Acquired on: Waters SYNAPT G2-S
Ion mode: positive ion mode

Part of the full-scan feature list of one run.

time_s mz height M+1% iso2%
601 591.386 2.0e3 35 -
601 455.347 5.0e2 - -
601 691.956 4.4e2 - -
602 325.177 2.1e3 - -
602 547.359 2.0e3 36 -
602 415.187 6.6e2 - -
602 399.213 6.2e2 - -
602 243.174 6.1e2 - -
602 321.131 3.4e2 - -
602 614.372 3.0e2 - -
603 526.430 2.5e3 34 -
603 509.404 7.4e2 - -
603 593.369 4.4e2 - -
603 760.577 3.9e2 - -
603 349.234 3.4e2 - -
604 737.482 5.6e2 - -
604 161.132 4.3e2 - -
604 171.139 4.1e2 - -
604 164.081 3.1e2 - -
605 357.240 2.7e3 - -
605 313.214 2.3e3 18 -
605 716.551 5.6e2 - -
605 721.506 5.4e2 - -
605 625.368 5.3e2 - -
605 560.413 4.8e2 - -
605 707.894 3.8e2 - -
605 653.406 3.6e2 - -
605 543.388 3.2e2 - -
606 191.179 1.2e3 - -
606 357.300 8.8e2 - -
606 565.368 6.5e2 - -
606 581.344 6.2e2 - -
606 504.336 5.0e2 - -
606 277.215 3.1e2 - -
607 228.232 1.9e3 - -
607 521.343 9.8e2 47 -
607 537.317 6.6e2 - -
607 516.388 5.6e2 - -
607 582.345 4.5e2 - -
607 307.224 4.1e2 - -
607 706.482 4.0e2 - -
607 680.914 3.2e2 - -
608 621.396 2.0e3 - -
608 605.417 1.3e3 - -
608 477.318 1.0e3 - -
608 493.292 7.8e2 - -
608 650.416 6.2e2 - -
608 584.373 5.3e2 - -
608 628.386 4.4e2 - -
608 433.291 4.4e2 - -
608 609.377 3.8e2 - -
608 241.235 3.8e2 - -
610 561.393 2.8e3 33 -
610 263.237 2.2e3 - -
610 533.244 2.0e3 - -
610 245.226 1.0e3 - -
610 159.117 4.0e2 - -
610 327.201 3.7e2 - -
611 495.389 2.6e3 - -
611 489.218 2.6e3 - -
611 633.453 1.5e3 - -
611 628.498 1.5e3 36 -
611 677.479 1.5e3 - -
611 649.430 1.2e3 - -
611 693.456 9.4e2 56 -
611 483.408 4.1e2 - -
612 385.153 1.6e3 - -
612 672.524 1.2e3 47 -
612 494.297 3.3e2 - -
613 356.297 2.8e3 - -
613 589.428 2.5e3 48 -
613 584.473 2.2e3 38 -
613 319.284 1.1e3 - -
613 133.086 5.6e2 - -
613 497.394 5.4e2 - -
613 579.360 4.9e2 - -
613 567.445 4.5e2 - -
613 592.367 4.2e2 - -
613 241.177 3.6e2 - -
613 109.101 3.3e2 - -
613 191.142 3.1e2 - -
614 605.402 1.8e3 38 -
614 681.415 3.6e2 - -
614 413.227 3.6e2 - -
615 479.188 9.0e2 - -
615 451.155 6.6e2 - -
615 327.252 6.1e2 - -
615 678.447 3.6e2 - -
616 237.221 1.7e3 - -
616 329.268 1.1e3 - -
616 219.210 1.0e3 - -
616 523.420 8.1e2 - -
616 255.231 5.9e2 - -
616 491.299 5.8e2 - -
616 686.389 4.3e2 - -
616 410.280 3.4e2 - -
617 300.289 2.8e3 - -
617 561.376 2.4e3 32 -
617 223.205 8.5e2 - -
617 370.313 7.8e2 - -
617 669.951 7.7e2 - -
617 205.195 5.2e2 - -
617 453.156 4.8e2 - -
617 692.467 4.4e2 - -
617 156.132 4.3e2 - -
619 705.987 5.0e2 - -
619 273.166 4.3e2 - -
620 443.218 1.5e3 - -
620 479.394 1.4e3 - -
620 235.205 7.0e2 - -
620 691.495 5.9e2 - -
620 375.213 4.3e2 - -
620 692.960 4.1e2 - -
620 641.859 4.1e2 - -
620 394.304 3.8e2 - -
621 517.349 1.9e3 30 -
621 496.421 1.9e3 - -
621 427.244 1.2e3 - -
621 337.273 9.5e2 - -
621 680.920 4.6e2 - -
621 833.680 3.9e2 - -
621 337.104 3.5e2 - -
622 496.419 1.4e3 - -
622 686.540 4.5e2 - -
623 243.884 2.1e3 - -
623 611.839 5.1e2 - -
624 299.258 1.9e3 - -
624 642.514 7.2e2 - -
624 847.697 4.8e2 - -
624 164.128 4.6e2 - -
625 647.469 7.4e2 - -
625 473.324 6.7e2 - -
625 735.521 6.6e2 - -
625 663.447 5.7e2 - -
625 702.927 5.3e2 - -
625 703.507 5.0e2 - -
625 385.179 5.0e2 - -
625 664.374 4.0e2 - -
626 367.189 1.5e3 - -
626 598.488 1.0e3 50 -
626 435.367 8.4e2 - -
626 271.205 4.8e2 - -
628 351.250 1.1e3 - -
628 603.443 1.1e3 - -
628 619.415 7.3e2 - -
628 619.846 4.4e2 - -
629 283.263 7.3e2 - -
629 619.424 5.8e2 - -
629 140.976 5.2e2 - -
630 382.254 5.0e2 - -
630 589.825 4.6e2 - -
630 674.337 4.2e2 - -
631 666.601 2.6e3 43 -
631 413.323 1.4e3 - -
631 570.456 1.2e3 - -
631 326.378 5.2e2 - -
632 526.430 2.1e3 - -
632 531.384 1.9e3 - -
632 547.359 1.9e3 - -
632 559.416 1.6e3 36 -
632 554.461 1.2e3 - -
632 575.392 9.2e2 - -
632 655.930 4.7e2 - -
633 503.333 2.8e3 - -
633 465.377 1.8e3 - -
633 692.617 1.2e3 - -
633 510.436 8.2e2 - -
633 716.450 6.1e2 - -
633 677.941 5.1e2 - -
633 421.232 4.8e2 - -
634 337.234 2.4e3 - -
634 415.280 2.1e3 - -
634 145.981 9.1e2 - -
634 156.990 8.2e2 - -
635 102.954 1.5e3 - -
635 237.221 1.0e3 - -
635 245.880 8.5e2 - -
635 392.340 6.2e2 - -
635 677.890 4.8e2 - -
636 100.510 1.3e3 - -
636 109.515 1.2e3 - -
636 143.959 9.5e2 - -
636 112.967 8.7e2 - -
636 197.996 8.6e2 - -
636 680.918 7.9e2 - -
636 155.093 7.1e2 - -
636 111.020 7.1e2 - -
636 531.365 6.8e2 - -
636 114.965 6.6e2 - -
636 125.091 5.4e2 - -
637 515.390 1.7e3 32 -
637 137.964 1.1e3 - -
637 615.452 7.5e2 - -
637 132.946 6.7e2 - -
637 887.719 5.4e2 - -
638 154.990 2.1e3 - -
638 138.980 1.2e3 - -
638 381.203 6.3e2 - -
639 148.961 7.6e2 - -
639 215.889 7.0e2 - -
639 1169.258 6.2e2 - -
639 194.117 5.8e2 - -
639 595.917 5.2e2 - -
639 209.103 5.1e2 - -
639 119.061 5.1e2 - -
640 131.974 2.1e3 - -
640 133.974 1.8e3 - -
640 120.965 9.6e2 - -
640 365.136 9.3e2 - -
640 123.965 6.7e2 - -
640 326.377 4.8e2 - -
640 127.965 4.7e2 - -
642 184.001 2.1e3 - -
642 901.757 5.0e2 - -
642 187.126 5.0e2 - -
643 694.632 2.0e3 - -
643 815.641 6.9e2 - -
643 644.331 5.8e2 - -
643 101.958 5.8e2 - -
644 313.273 2.2e3 - -
644 471.364 1.5e3 37 -
644 243.135 1.2e3 - -
644 351.099 6.6e2 - -
644 235.130 6.4e2 - -
644 233.078 6.3e2 - -
644 196.119 6.0e2 - -
644 114.958 5.9e2 - -
644 155.974 5.8e2 - -
644 913.755 5.7e2 - -
644 338.341 5.6e2 - -
644 337.104 5.4e2 - -
644 799.676 5.3e2 - -
645 108.518 2.7e3 - -
645 341.244 1.3e3 - -
645 171.099 7.5e2 - -
645 680.919 5.3e2 - -
646 111.968 1.0e3 - -
646 885.781 5.8e2 - -
647 823.752 8.7e2 - -
647 355.069 7.6e2 - -
647 801.646 6.4e2 - -
647 664.435 6.2e2 - -
647 112.095 5.8e2 - -
647 628.898 5.7e2 - -
648 256.263 9.0e2 - -
648 207.017 8.4e2 - -
648 118.086 8.1e2 - -
649 119.957 1.1e3 - -
649 185.996 8.6e2 - -
649 824.769 8.5e2 - -
649 139.050 8.3e2 - -
649 683.971 7.1e2 - -
649 813.686 7.0e2 - -
649 901.744 6.9e2 - -
649 213.088 6.0e2 - -
649 389.095 5.7e2 - -
649 789.632 5.7e2 - -
650 171.978 1.3e3 - -
650 199.180 7.0e2 - -
650 241.235 6.9e2 - -
650 339.288 6.6e2 - -
650 803.686 6.3e2 - -
650 579.357 5.3e2 - -
651 836.765 7.4e2 - -
651 706.481 5.3e2 - -
652 128.961 1.2e3 - -
652 135.970 8.5e2 - -
652 195.142 6.5e2 - -
652 224.150 5.3e2 - -
654 143.980 2.5e3 - -
654 182.962 1.6e3 - -
654 204.088 7.9e2 - -
654 427.337 7.7e2 - -
654 212.092 7.7e2 - -
654 140.975 6.7e2 - -
654 124.051 6.7e2 - -
654 181.127 6.0e2 - -
654 677.944 5.6e2 - -
654 216.088 5.0e2 - -
655 457.348 2.7e3 - -
655 140.081 2.4e3 - -
655 385.272 2.0e3 - -
655 429.296 1.3e3 - -
655 138.066 1.2e3 - -
655 810.751 9.0e2 - -
655 177.095 7.2e2 - -
655 196.119 6.7e2 - -
655 185.081 5.8e2 - -
655 636.889 5.6e2 - -
656 147.067 2.2e3 - -
656 210.134 7.2e2 - -
656 383.329 6.8e2 - -
656 197.139 6.1e2 - -
657 694.937 8.6e2 - -
657 223.167 7.8e2 - -
657 151.086 6.9e2 - -
658 208.119 1.1e3 - -
658 232.119 1.0e3 - -
658 153.077 7.6e2 - -
658 244.129 7.6e2 - -
658 201.089 5.8e2 - -
658 867.685 5.7e2 - -
658 912.740 5.0e2 - -
659 154.116 1.4e3 - -
659 218.105 1.0e3 - -
659 650.410 1.0e3 - -
659 207.124 9.1e2 - -
659 207.137 6.8e2 - -
660 780.633 1.6e3 - -
660 833.683 1.0e3 - -
660 205.108 8.4e2 - -
660 226.108 7.4e2 - -
660 253.119 6.5e2 - -
660 663.870 6.2e2 - -
660 659.979 5.9e2 - -
660 430.387 5.5e2 - -
661 179.093 2.0e3 - -
661 206.104 1.4e3 - -
661 164.082 1.3e3 - -
661 261.109 1.0e3 - -
661 691.965 8.9e2 - -
661 553.508 7.9e2 - -
661 235.130 7.4e2 - -
661 409.182 6.9e2 - -
661 664.433 6.5e2 - -
661 282.144 6.2e2 - -
663 796.735 1.0e3 - -
663 236.167 9.4e2 - -
663 242.115 7.8e2 - -
663 561.485 6.0e2 - -
664 829.674 9.6e2 - -
664 233.114 9.3e2 - -
664 180.150 8.3e2 - -
664 149.107 7.8e2 - -
664 152.093 7.4e2 - -
664 684.470 7.0e2 - -
664 191.103 6.7e2 - -
664 231.099 6.7e2 - -
664 284.160 5.7e2 - -
664 910.784 5.5e2 - -
665 394.300 6.9e2 - -
665 119.060 6.5e2 - -
665 813.636 6.4e2 - -
665 825.692 5.9e2 - -
666 393.217 1.9e3 - -
666 356.189 1.5e3 - -
666 902.812 1.1e3 - -
666 399.249 8.9e2 - -
666 840.710 8.6e2 - -
666 901.728 7.8e2 - -
666 302.078 7.3e2 - -
666 875.786 7.0e2 - -
666 870.757 6.9e2 - -
666 453.785 6.7e2 - -
666 249.146 6.3e2 - -
666 615.452 6.0e2 - -
666 217.144 5.4e2 - -
666 837.768 4.9e2 - -
667 177.077 1.0e3 - -
667 823.756 1.0e3 82 -
667 939.738 5.1e2 - -
668 849.771 8.1e2 - -
668 831.728 6.5e2 - -
668 910.730 6.2e2 - -
668 867.681 6.1e2 - -
669 176.119 2.8e3 - -
669 177.092 2.3e3 - -
669 152.082 1.7e3 - -
669 191.109 1.2e3 - -
669 509.455 1.2e3 - -
669 827.650 8.3e2 - -
669 803.656 7.1e2 - -
669 495.439 6.6e2 - -
669 799.677 6.2e2 - -
669 239.102 5.9e2 - -
669 893.696 5.4e2 - -
670 854.726 2.9e3 - -
670 150.066 1.1e3 - -
670 169.984 1.0e3 - -
670 692.461 9.5e2 - -
670 209.103 7.3e2 - -
670 803.645 7.0e2 - -
670 174.102 7.0e2 - -
670 862.782 6.9e2 - -
672 155.154 7.7e2 - -
672 607.562 6.1e2 - -
673 284.294 2.6e3 - -
673 768.470 2.6e3 78 -
673 758.003 1.7e3 105 -
673 261.182 7.0e2 - -
674 164.102 1.2e3 - -
674 234.134 8.2e2 - -
675 114.103 2.3e3 - -
675 738.469 2.3e3 90 -
675 192.088 9.0e2 - -
675 246.146 6.2e2 - -
676 703.502 1.9e3 - -
676 702.991 1.5e3 - -
676 803.697 9.7e2 - -
676 706.483 7.8e2 - -
